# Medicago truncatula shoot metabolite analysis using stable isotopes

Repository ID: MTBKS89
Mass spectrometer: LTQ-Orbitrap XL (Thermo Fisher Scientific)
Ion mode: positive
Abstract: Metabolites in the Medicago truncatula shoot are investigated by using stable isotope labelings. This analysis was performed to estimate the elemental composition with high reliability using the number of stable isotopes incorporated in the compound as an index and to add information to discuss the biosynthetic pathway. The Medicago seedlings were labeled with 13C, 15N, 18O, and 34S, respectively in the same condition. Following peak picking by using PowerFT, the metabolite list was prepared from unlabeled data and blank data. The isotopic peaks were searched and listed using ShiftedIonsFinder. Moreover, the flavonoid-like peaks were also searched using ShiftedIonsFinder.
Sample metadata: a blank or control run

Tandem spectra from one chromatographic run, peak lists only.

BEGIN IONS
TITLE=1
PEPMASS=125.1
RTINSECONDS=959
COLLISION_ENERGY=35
84.9 100
END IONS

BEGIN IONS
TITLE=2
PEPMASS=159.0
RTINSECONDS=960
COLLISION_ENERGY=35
77.0 4
91.0 14
97.0 100
107.0 5
112.9 5
114.1 4
115.0 18
116.9 8
118.0 12
128.9 10
138.0 6
141.1 4
147.1 4
END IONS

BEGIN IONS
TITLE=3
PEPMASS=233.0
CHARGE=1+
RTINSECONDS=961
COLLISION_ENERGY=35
153.1 10
171.2 4
174.2 11
177.0 4
187.0 5
191.9 100
194.9 5
209.8 33
215.2 8
218.1 14
END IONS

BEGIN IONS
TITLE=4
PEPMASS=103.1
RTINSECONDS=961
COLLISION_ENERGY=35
59.9 82
81.8 100
90.7 80
99.7 5
END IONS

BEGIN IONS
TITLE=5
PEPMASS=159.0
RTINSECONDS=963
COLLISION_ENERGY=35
90.9 17
96.9 100
107.0 7
108.1 3
113.0 5
114.3 5
115.0 19
117.0 9
118.0 15
129.0 10
131.1 4
138.0 4
141.1 4
147.1 5
END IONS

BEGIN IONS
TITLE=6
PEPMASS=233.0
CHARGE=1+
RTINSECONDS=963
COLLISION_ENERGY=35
153.1 7
174.2 12
177.0 6
187.1 5
191.9 100
195.0 5
210.0 31
215.2 8
218.0 16
END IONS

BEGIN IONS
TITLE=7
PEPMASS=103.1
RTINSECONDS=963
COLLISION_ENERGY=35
59.9 87
81.8 100
90.7 76
99.7 4
END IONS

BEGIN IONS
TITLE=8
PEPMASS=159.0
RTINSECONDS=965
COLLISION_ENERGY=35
77.0 4
90.9 16
96.9 100
107.1 7
113.0 6
114.1 3
115.0 19
116.9 8
117.9 11
129.0 8
137.9 3
141.1 4
146.9 4
END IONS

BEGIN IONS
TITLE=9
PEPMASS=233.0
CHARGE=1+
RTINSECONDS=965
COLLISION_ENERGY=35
153.0 7
174.2 11
175.2 4
177.0 6
187.1 4
191.9 100
195.0 5
209.9 32
215.0 8
218.1 12
END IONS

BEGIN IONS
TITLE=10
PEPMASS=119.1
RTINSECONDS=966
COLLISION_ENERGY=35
59.9 21
61.1 5
69.1 64
87.0 4
91.0 37
98.4 100
99.3 4
101.1 8
105.4 5
107.3 79
108.0 8
109.2 9
110.1 45
118.8 25
END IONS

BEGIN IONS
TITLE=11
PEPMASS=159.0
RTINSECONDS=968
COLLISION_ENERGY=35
77.0 5
90.9 14
97.0 100
106.9 6
113.0 6
114.0 4
114.9 21
117.0 9
117.9 13
129.0 9
131.1 3
137.9 5
141.1 4
147.1 7
END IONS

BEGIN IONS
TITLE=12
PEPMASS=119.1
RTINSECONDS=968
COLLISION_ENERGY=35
60.0 16
69.1 77
91.1 38
96.7 5
98.4 100
99.2 4
101.1 6
102.6 5
107.4 94
108.1 7
110.0 43
110.6 4
116.3 5
118.8 19
END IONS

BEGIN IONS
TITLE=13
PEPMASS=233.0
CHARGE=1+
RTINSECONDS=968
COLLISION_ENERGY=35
153.0 6
174.2 11
177.0 5
187.1 4
191.9 100
195.0 5
209.9 32
215.2 7
218.0 14
END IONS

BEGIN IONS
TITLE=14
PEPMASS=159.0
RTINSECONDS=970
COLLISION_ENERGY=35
76.9 4
91.0 16
96.9 100
107.0 5
113.0 5
114.9 21
117.0 9
118.0 14
129.0 9
131.1 4
138.0 5
138.6 3
141.1 4
END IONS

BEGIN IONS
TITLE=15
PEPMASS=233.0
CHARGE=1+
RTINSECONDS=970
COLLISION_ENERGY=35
153.0 6
174.1 12
177.0 6
187.1 3
191.9 100
194.9 7
209.9 29
215.2 6
218.0 13
END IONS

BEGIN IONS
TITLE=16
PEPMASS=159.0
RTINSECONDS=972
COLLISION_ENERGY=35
91.1 16
96.9 100
107.1 6
113.0 5
114.2 4
114.9 20
116.9 10
118.0 14
129.0 9
131.0 4
137.9 4
138.7 3
141.0 3
146.8 3
END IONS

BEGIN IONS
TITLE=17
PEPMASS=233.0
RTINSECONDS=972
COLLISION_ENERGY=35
153.0 5
171.2 3
174.2 8
175.2 3
176.9 3
191.9 100
194.9 5
209.8 30
215.2 8
218.0 15
END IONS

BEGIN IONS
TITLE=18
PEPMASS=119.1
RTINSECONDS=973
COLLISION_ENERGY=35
60.0 18
61.1 4
63.0 4
69.0 60
73.0 3
87.2 6
91.0 42
98.4 96
99.2 10
101.0 7
107.4 100
109.9 54
116.3 5
119.1 9
END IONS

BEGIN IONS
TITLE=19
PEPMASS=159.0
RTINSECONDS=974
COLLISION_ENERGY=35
91.0 12
96.9 100
106.9 5
113.0 4
115.0 19
117.0 8
118.0 10
128.9 8
131.0 4
138.1 4
140.9 4
146.8 4
END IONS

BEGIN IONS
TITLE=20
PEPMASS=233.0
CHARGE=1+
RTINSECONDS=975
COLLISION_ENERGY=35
153.1 8
174.2 9
175.2 4
176.9 6
187.2 3
191.8 100
195.0 7
209.9 31
215.1 7
218.0 13
END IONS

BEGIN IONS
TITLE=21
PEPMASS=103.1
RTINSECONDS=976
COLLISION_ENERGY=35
59.9 70
81.8 100
90.7 55
END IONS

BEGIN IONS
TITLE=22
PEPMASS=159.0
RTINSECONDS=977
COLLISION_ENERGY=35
90.9 15
97.0 100
101.0 4
107.0 6
113.0 5
114.2 4
115.0 22
116.9 10
118.0 14
129.0 10
131.1 4
138.0 5
141.0 4
146.9 5
END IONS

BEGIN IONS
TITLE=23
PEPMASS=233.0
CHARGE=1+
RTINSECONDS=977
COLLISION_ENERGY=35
153.0 5
174.1 10
176.9 4
187.0 3
191.9 100
195.0 5
209.9 28
215.1 7
218.0 16
END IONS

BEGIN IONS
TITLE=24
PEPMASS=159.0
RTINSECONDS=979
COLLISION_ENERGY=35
77.0 4
90.9 19
97.0 100
106.9 5
113.0 5
114.2 4
115.0 21
116.9 10
118.0 13
129.0 8
131.0 4
138.2 6
146.9 4
147.5 4
END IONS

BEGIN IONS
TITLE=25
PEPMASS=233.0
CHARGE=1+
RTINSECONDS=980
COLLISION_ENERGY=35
153.0 7
174.2 13
175.3 4
176.9 4
187.1 4
191.8 100
195.0 5
209.9 29
215.2 6
217.9 17
END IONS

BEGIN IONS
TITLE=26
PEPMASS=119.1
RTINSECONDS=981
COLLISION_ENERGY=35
60.1 28
69.0 69
75.1 5
91.0 51
98.0 18
98.6 100
100.9 6
102.0 8
107.3 73
110.1 38
113.5 4
116.4 8
119.0 25
END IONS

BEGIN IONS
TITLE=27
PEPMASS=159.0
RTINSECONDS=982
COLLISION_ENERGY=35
91.0 14
97.0 100
107.0 6
113.1 5
114.2 4
115.1 19
117.0 8
118.0 13
129.0 9
131.1 3
138.0 3
141.2 4
147.2 5
END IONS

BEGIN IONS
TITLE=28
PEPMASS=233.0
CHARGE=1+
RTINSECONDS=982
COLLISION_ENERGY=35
152.9 6
174.1 12
175.2 4
176.9 5
187.0 3
191.4 10
192.0 100
195.0 6
209.8 30
215.1 6
217.9 16
END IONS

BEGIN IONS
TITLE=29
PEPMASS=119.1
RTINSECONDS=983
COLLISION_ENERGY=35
56.8 5
60.0 13
69.1 51
72.9 4
74.9 5
86.9 6
91.0 47
96.5 5
98.5 100
101.0 4
106.1 3
107.3 80
110.0 45
118.8 14
END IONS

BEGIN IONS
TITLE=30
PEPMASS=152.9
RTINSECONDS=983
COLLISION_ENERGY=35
93.0 21
95.0 41
97.0 11
107.1 24
109.0 39
111.1 53
112.1 77
125.2 31
126.1 17
134.4 12
135.2 100
140.8 18
141.6 10
143.6 12
END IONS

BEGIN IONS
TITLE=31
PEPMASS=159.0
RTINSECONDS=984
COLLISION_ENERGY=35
91.0 7
96.9 35
107.0 52
114.9 7
116.1 5
117.0 100
118.0 5
129.1 3
137.6 9
141.0 4
146.4 8
END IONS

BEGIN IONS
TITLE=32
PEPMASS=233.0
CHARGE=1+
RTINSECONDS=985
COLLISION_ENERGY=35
153.1 6
171.2 4
174.1 13
175.2 3
177.0 5
187.2 5
191.9 100
195.0 6
209.4 3
210.0 24
215.1 8
217.9 17
END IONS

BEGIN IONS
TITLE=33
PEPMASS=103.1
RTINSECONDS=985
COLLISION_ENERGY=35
59.9 70
81.8 100
90.7 70
99.6 3
END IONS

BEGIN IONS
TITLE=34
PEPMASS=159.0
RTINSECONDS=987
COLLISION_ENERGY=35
76.9 3
90.9 14
96.9 100
107.0 6
112.9 4
115.0 19
116.9 8
117.9 13
129.0 9
130.9 4
138.0 4
141.1 4
147.1 6
END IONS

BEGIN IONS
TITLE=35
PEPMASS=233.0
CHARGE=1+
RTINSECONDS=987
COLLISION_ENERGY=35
153.1 6
174.2 9
176.9 4
187.2 4
191.8 100
195.0 6
209.8 30
215.1 7
218.1 17
END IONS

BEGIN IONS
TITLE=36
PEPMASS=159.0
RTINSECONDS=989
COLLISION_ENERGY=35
76.9 3
90.9 17
96.9 100
107.0 6
113.0 6
114.1 3
115.0 22
116.9 9
117.9 14
128.9 10
131.1 5
138.2 7
141.1 3
147.5 4
END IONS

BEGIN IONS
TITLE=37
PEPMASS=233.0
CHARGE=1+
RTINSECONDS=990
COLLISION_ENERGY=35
153.0 7
171.1 3
174.2 9
175.1 3
177.0 5
187.1 4
191.9 100
195.0 8
210.0 26
215.1 6
218.0 15
END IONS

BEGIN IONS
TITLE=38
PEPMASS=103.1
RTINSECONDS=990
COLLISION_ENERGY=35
60.0 54
81.9 100
90.7 62
99.9 3
END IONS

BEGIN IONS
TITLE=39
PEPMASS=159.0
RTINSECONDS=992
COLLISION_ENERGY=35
91.0 16
96.9 100
107.0 4
112.9 5
115.0 17
117.0 8
118.0 12
129.1 10
131.2 4
146.8 4
END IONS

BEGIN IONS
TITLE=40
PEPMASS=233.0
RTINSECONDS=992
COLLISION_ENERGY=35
153.0 7
174.2 8
177.0 6
187.1 3
191.9 100
194.9 7
209.9 32
215.1 8
217.9 18
END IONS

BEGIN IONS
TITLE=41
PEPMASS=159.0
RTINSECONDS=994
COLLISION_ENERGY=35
90.9 6
96.9 41
107.0 51
114.1 3
115.0 8
116.2 4
117.0 100
118.0 6
129.0 4
137.6 10
138.8 4
141.0 5
146.2 7
147.2 4
END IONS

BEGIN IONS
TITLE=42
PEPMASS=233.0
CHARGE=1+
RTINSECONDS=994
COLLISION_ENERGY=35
153.0 6
174.2 10
177.1 4
187.0 4
191.9 100
194.9 6
209.9 31
215.2 6
218.2 14
END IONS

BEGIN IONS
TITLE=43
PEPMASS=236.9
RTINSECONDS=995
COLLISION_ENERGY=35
86.1 12
87.1 9
177.3 4
194.1 4
195.9 69
208.3 4
209.3 3
214.0 17
218.4 5
219.0 100
220.4 3
221.2 11
222.3 11
237.1 26
END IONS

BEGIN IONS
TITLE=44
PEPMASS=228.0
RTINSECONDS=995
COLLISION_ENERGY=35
186.9 100
209.2 9
210.2 6
211.1 8
END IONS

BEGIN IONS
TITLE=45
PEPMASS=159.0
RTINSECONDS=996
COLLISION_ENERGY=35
91.0 6
96.9 64
98.1 3
106.9 53
115.0 11
116.1 3
116.9 100
117.9 7
128.9 5
137.6 10
138.8 3
141.0 4
146.3 8
END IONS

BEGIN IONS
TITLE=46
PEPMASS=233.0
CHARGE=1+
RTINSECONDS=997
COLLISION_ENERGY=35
153.1 7
174.1 13
177.0 4
192.0 100
194.9 7
209.8 32
215.1 9
217.9 15
END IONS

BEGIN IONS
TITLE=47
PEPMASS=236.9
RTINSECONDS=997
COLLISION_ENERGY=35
86.1 12
87.1 8
177.0 4
179.3 4
180.3 6
194.1 4
195.9 65
208.1 7
209.2 3
213.9 16
219.0 100
221.1 12
222.2 13
236.9 26
END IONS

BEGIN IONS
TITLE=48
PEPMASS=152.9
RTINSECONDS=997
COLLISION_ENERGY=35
93.1 11
95.1 32
97.0 16
107.0 18
109.1 35
111.1 44
112.0 74
125.0 29
126.0 21
130.0 8
132.2 13
134.3 12
135.1 100
143.9 7
END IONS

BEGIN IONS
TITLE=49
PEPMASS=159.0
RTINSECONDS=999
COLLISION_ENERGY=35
77.0 5
91.0 20
96.9 100
107.0 5
113.0 5
114.2 5
114.9 19
117.0 10
118.0 15
129.0 9
131.0 4
137.9 4
140.9 5
146.9 4
END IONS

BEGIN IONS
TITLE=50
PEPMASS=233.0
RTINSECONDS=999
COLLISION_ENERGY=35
153.1 8
174.2 13
177.1 5
187.1 5
191.9 100
195.0 5
209.8 26
215.2 5
218.0 16
END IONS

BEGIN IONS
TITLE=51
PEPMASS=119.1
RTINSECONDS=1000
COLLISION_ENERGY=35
60.0 23
69.0 76
85.0 3
86.9 7
89.6 4
91.1 31
98.4 100
101.1 7
106.2 6
107.4 90
109.9 58
114.3 4
116.3 8
119.0 19
END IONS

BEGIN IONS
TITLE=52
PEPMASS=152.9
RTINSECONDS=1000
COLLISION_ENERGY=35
81.0 10
93.0 18
95.1 26
97.1 11
107.1 19
109.0 33
111.1 40
112.0 66
125.0 36
126.0 15
129.8 9
132.4 13
135.0 100
141.0 13
END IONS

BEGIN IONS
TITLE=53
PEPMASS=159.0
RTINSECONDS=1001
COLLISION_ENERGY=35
76.9 4
91.0 12
97.0 100
107.0 7
113.0 6
115.0 21
117.0 9
118.0 14
129.0 9
131.0 4
137.9 4
146.8 6
END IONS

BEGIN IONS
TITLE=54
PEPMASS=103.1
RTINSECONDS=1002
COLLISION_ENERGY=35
59.9 94
81.8 100
82.5 3
90.7 63
END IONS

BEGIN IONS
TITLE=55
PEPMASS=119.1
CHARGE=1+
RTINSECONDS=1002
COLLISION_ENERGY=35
60.1 13
69.0 71
77.1 4
87.2 3
91.1 33
98.5 88
100.8 12
107.3 100
108.5 5
110.0 50
114.1 3
116.1 13
119.0 18
END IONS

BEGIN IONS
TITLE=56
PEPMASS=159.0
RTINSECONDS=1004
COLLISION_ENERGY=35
77.0 3
91.0 20
96.9 100
106.9 6
113.1 5
114.0 4
115.0 21
116.9 11
118.0 13
128.9 11
131.1 3
138.1 8
141.1 3
147.2 7
END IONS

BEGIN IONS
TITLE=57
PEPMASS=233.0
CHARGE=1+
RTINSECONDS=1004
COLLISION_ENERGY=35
153.1 6
174.2 12
175.2 3
177.0 4
187.1 3
191.8 100
195.0 7
209.9 32
215.2 6
217.9 15
END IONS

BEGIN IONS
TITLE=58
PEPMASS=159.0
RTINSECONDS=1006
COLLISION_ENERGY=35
77.0 3
91.0 17
96.9 100
107.1 6
112.9 5
114.1 3
114.9 17
116.9 9
118.0 12
128.9 10
131.0 4
138.0 4
138.6 3
147.1 4
END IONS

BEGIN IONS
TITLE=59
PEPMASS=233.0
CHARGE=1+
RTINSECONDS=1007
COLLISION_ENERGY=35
153.0 7
174.2 10
176.9 6
187.0 3
191.8 100
194.9 7
210.0 27
215.1 8
217.4 4
218.1 13
END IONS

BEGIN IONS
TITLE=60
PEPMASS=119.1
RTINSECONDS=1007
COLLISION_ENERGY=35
60.0 25
69.1 100
74.9 4
88.2 5
89.7 3
91.0 45
96.9 10
98.5 86
101.1 10
107.4 97
110.0 54
116.0 16
117.1 3
118.9 42
END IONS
